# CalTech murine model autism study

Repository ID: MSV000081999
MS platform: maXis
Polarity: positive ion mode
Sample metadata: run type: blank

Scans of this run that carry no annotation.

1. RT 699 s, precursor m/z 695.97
+ below 10%: 146.87,262.16,428.26,591.39,601.39,605.07,613.02,655.31,689.00,695.86
++ 10-30%: 81.03,203.13,247.68,526.85,538.35,625.86,646.44,675.45,675.95,694.00
+++ above 30% of base peak: 87.04,693.50,695.97

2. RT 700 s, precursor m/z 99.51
+ below 10%: 79.00,88.00,92.95,97.06,97.12,97.18,98.01
++ 10-30%: 97.00
+++ above 30% of base peak: 99.51

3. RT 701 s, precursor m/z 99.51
+ below 10%: 98.01,99.24,99.61,99.63
++ 10-30%: 89.00,93.00,97.51
+++ above 30% of base peak: 88.00,97.01,99.51

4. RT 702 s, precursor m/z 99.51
+ below 10%: 92.95,98.01
++ 10-30%: 97.51
+++ above 30% of base peak: 97.01,99.51

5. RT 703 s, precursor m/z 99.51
+ below 10%: 96.52,99.26
++ 10-30%: 79.00,88.00,99.64
+++ above 30% of base peak: 97.01,99.51

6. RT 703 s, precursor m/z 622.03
+ below 10%: 115.96,123.01,129.07,150.02,175.07,184.88,190.90,229.13,244.95,265.95,268.93,269.93,270.96,284.81,293.69,329.96,331.95,349.97,393.98,413.94,413.98,455.98,477.99,528.37,540.02,584.07,586.65,593.02,600.99,618.41,620.30,622.22,622.38
++ 10-30%: 620.36
+++ above 30% of base peak: 619.36,622.03

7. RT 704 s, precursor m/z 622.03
+ below 10%: 87.04,136.99,169.05,190.91,192.90,212.92,229.92,242.94,243.94,246.99,264.27,268.93,286.82,287.96,288.83,309.95,310.99,311.12,311.32,349.96,352.95,358.76,395.97,456.00,475.99,482.35,539.96,549.88,553.67,558.02,612.43,618.91,620.37
++ 10-30%: 540.00,619.37
+++ above 30% of base peak: 622.03

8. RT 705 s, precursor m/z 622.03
+ below 10%: 87.04,169.27,184.96,190.07,190.91,208.92,238.00,245.94,245.95,248.93,269.94,270.02,285.81,285.96,331.96,347.09,413.98,415.97,421.75,455.94,457.98,475.95,476.00,558.03,558.71,562.60,564.59,599.00,618.39,619.44,621.95,621.98
++ 10-30%: 540.01,619.37,620.37
+++ above 30% of base peak: 622.03

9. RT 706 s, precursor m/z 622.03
+ below 10%: 175.13,191.91,195.65,206.98,217.04,244.92,269.96,280.14,280.99,284.81,305.10,317.09,331.96,333.95,335.18,350.94,351.98,353.96,381.78,413.99,449.31,455.99,478.54,507.64,540.01,549.97,564.40,573.37,590.63,618.41,620.38
++ 10-30%: 190.90,558.02,619.37,621.98
+++ above 30% of base peak: 622.03

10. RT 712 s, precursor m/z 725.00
+ below 10%: 99.08,101.10,117.09,175.12,185.08,229.14,291.21,296.86,316.20,320.74,417.24,589.38,613.14,649.41,683.87,704.46,705.41,705.48,722.63,723.00,724.80
++ 10-30%: 87.04,184.08,203.13,704.95,721.59,722.52,725.14
+++ above 30% of base peak: 725.00

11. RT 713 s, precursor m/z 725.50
+ below 10%: 88.05,184.07,190.91,229.65,313.73,316.69,509.73,674.87,675.45,704.98,720.65,723.05,723.84,725.28
++ 10-30%: 81.03,117.09,124.02,145.09,184.89,233.18,295.86,399.24,417.25,705.46,723.49,723.53,725.38
+++ above 30% of base peak: 87.04,704.48,725.50

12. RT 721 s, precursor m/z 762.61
+ below 10%: 87.04,117.09,185.07,258.17,577.53,578.51,759.57,762.53
++ 10-30%: 760.59,762.60
+++ above 30% of base peak: 184.07

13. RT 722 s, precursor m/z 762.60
+ below 10%: 185.08,759.63
++ 10-30%: 760.59,762.60
+++ above 30% of base peak: 184.07

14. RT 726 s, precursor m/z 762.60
+ below 10%: 86.10,125.00,185.08,577.52,758.49,759.63,760.65,762.43,762.53
++ 10-30%: 760.59,762.60
+++ above 30% of base peak: 184.07

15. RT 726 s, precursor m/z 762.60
+ below 10%: 185.08,577.52,759.64,760.58,762.48
+++ above 30% of base peak: 184.07,762.60

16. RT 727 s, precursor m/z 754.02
+ below 10%: 88.05,145.09,146.09,203.12,229.15,258.66,326.82,417.24,457.28,567.86,577.55,578.53,669.43,675.43,710.39,731.53,734.49,751.54,752.03,753.91
++ 10-30%: 733.49,733.99
+++ above 30% of base peak: 87.04,754.02

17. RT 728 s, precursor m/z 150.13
++ 10-30%: 80.95,133.97,150.07,150.11
+++ above 30% of base peak: 150.13

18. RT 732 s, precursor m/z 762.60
+ below 10%: 125.00,185.07,577.52,759.64
++ 10-30%: 760.58
+++ above 30% of base peak: 184.07,762.60

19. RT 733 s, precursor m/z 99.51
+ below 10%: 79.00,82.06
++ 10-30%: 88.01,98.01
+++ above 30% of base peak: 97.01,99.51

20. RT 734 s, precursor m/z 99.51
+ below 10%: 99.46
++ 10-30%: 88.01,88.50,90.51,97.05,99.61
+++ above 30% of base peak: 97.01,99.51

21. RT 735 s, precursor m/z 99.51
+ below 10%: 79.03,97.10,97.16,97.26
++ 10-30%: 79.00,92.95,99.18
+++ above 30% of base peak: 88.00,97.01,99.51

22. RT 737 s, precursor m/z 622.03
+ below 10%: 87.04,118.97,140.07,144.54,163.01,180.92,184.89,188.04,212.91,234.18,241.10,247.92,247.94,270.90,289.95,310.94,333.94,351.93,356.04,406.12,413.98,415.97,476.01,477.99,540.00,555.67,570.80,589.98,621.85,622.42
++ 10-30%: 245.94,274.93,290.93,620.38
+++ above 30% of base peak: 619.37,622.03

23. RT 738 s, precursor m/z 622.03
+ below 10%: 83.02,91.06,163.72,186.97,187.95,190.90,203.13,203.97,212.92,229.92,245.94,246.98,247.93,254.96,284.78,284.82,285.80,301.96,315.77,323.31,331.95,333.92,350.95,354.93,391.96,475.99,501.30,558.02,573.37,618.43,622.15,622.39
++ 10-30%: 619.31,619.36,620.37
+++ above 30% of base peak: 622.03

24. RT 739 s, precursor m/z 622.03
+ below 10%: 157.13,168.97,191.59,212.91,229.91,243.94,245.94,252.03,254.93,280.87,302.82,309.95,311.94,317.28,333.95,347.95,373.96,410.86,446.72,451.01,453.11,458.00,469.76,507.81,551.28,554.94,557.98,618.56,618.92,620.35,622.42
++ 10-30%: 190.90,478.00,621.96
+++ above 30% of base peak: 619.37,622.03

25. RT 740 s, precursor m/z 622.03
+ below 10%: 165.02,175.11,184.07,185.95,188.90,201.02,208.92,228.94,247.95,264.27,267.94,268.93,271.93,274.94,287.95,300.24,307.95,311.95,327.96,351.96,393.98,428.78,476.01,515.31,516.31,533.02,539.99,541.01,619.16,619.21,621.78,621.90,622.25
++ 10-30%: 620.37
+++ above 30% of base peak: 619.36,622.02

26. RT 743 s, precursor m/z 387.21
+ below 10%: 80.95,87.04,119.97,156.06,157.08,182.16,184.07,184.88,263.26,283.15,298.18,330.21,334.81,341.28,351.84,358.80,363.82,380.84,385.17,385.20,387.33
++ 10-30%: 90.97,169.06,190.90,233.90,383.83,387.26
+++ above 30% of base peak: 385.25,387.20

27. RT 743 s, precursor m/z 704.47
+ below 10%: 87.05,101.09,137.11,150.22,175.13,184.07,196.11,203.13,217.09,233.17,240.97,264.18,297.08,301.63,341.17,348.77,352.24,369.25,416.76,429.28,487.33,508.85,564.39,575.51,600.26,652.94,653.61,669.93,681.47,682.50,695.35,696.55,702.64
++ 10-30%: 701.99,702.49
+++ above 30% of base peak: 704.47

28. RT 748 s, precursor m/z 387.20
+ below 10%: 162.90,184.89,228.89,237.88,243.93,269.95,310.82,339.25,351.24,365.82,385.17,385.22
++ 10-30%: 84.09,132.99,198.89,237.21,284.81,320.00,320.91,339.35,341.19,361.83,385.34,387.16,387.25
+++ above 30% of base peak: 385.26,385.29,387.20

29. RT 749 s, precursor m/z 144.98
+ below 10%: 83.05,87.94,117.96,118.97,128.96,131.96
++ 10-30%: 117.98
+++ above 30% of base peak: 121.97,144.98

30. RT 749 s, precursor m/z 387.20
+ below 10%: 101.04,109.03,117.98,183.05,184.90,190.90,248.09,249.91,252.91,256.60,283.15,322.25,333.83,338.95,340.34,343.18,352.74,355.29,361.76,384.28,385.20,385.37,387.11
++ 10-30%: 341.19,385.25
+++ above 30% of base peak: 387.20

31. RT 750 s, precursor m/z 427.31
+ below 10%: 147.91,157.00,217.04,243.08,252.87,260.89,315.81,320.79,332.78,332.84,334.79,343.79,343.81,355.81,361.82,362.78,364.80,365.80,367.19,374.55,375.81,376.55,388.75,403.76,409.51,421.06,427.05,427.15
++ 10-30%: 317.11
+++ above 30% of base peak: 427.31

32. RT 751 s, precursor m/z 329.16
+ below 10%: 113.08,117.96,118.97,153.13,154.05,162.91,164.12,184.89,211.88,219.89,220.88,229.90,230.89,232.82,233.90,237.90,240.88,244.89,245.88,246.90,264.86,265.89,279.90,284.86,286.31,286.91,289.58,321.08
++ 10-30%: 233.79,235.89,260.88,281.90,282.89,284.81
+++ above 30% of base peak: 263.89,329.16

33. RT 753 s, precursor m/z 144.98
+ below 10%: 116.97,117.98,119.97,126.97
++ 10-30%: 112.03,117.96,135.97,144.95,145.06
+++ above 30% of base peak: 121.97,144.98

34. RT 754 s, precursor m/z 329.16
+ below 10%: 80.95,156.99,162.90,190.91,194.87,212.88,234.90,237.89,242.88,267.83,271.09,285.91,286.31,286.88,287.91,290.85,301.38,317.24,329.11
++ 10-30%: 125.12,163.91,232.91,235.90,254.91,261.90,262.90,264.90,280.90,281.90,282.89,283.90,286.91,304.92,306.17
+++ above 30% of base peak: 263.90,329.16

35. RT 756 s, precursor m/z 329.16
+ below 10%: 90.98,101.07,125.09,143.01,189.91,191.01,194.03,220.11,230.90,236.90,244.90,245.88,247.87,253.88,253.91,258.88,261.91,262.82,271.10,279.91,280.90,286.31,288.18,288.90,304.07,304.93
++ 10-30%: 159.96,162.91,222.88,235.89,263.89,281.90,282.29,283.90,286.91
+++ above 30% of base peak: 329.16

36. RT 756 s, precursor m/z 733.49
+ below 10%: 87.04,99.08,125.00,157.12,159.14,173.92,189.13,195.79,206.14,215.65,228.48,247.84,264.18,353.24,370.98,371.24,409.28,475.29,520.08,545.99,631.39,640.40,640.69,689.49,710.48,711.00,711.14,722.50,730.50,730.92,731.98,733.42
++ 10-30%: 184.07,731.01,731.52
+++ above 30% of base peak: 733.49

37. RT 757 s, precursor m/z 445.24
+ below 10%: 86.10,95.09,130.48,135.12,148.98,174.98,175.99,186.99,189.01,190.01,191.00,199.03,203.02,209.81,216.93,229.06,241.05,263.25,269.12,275.88,290.15,323.61,342.18,352.18,353.84,359.19,404.83,424.27,444.97,445.32
++ 10-30%: 339.18,357.19,445.18,445.44
+++ above 30% of base peak: 443.33,445.24

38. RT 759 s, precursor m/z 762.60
+ below 10%: 185.07,577.53,760.58
++ 10-30%: 762.60
+++ above 30% of base peak: 184.07

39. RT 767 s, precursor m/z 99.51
+ below 10%: 89.77,97.10
++ 10-30%: 88.01,88.12,99.72
+++ above 30% of base peak: 97.01,99.51

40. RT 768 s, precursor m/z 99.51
+ below 10%: 79.00,90.00,92.88,98.01,99.49,99.53
++ 10-30%: 88.00,89.01
+++ above 30% of base peak: 97.01,99.51
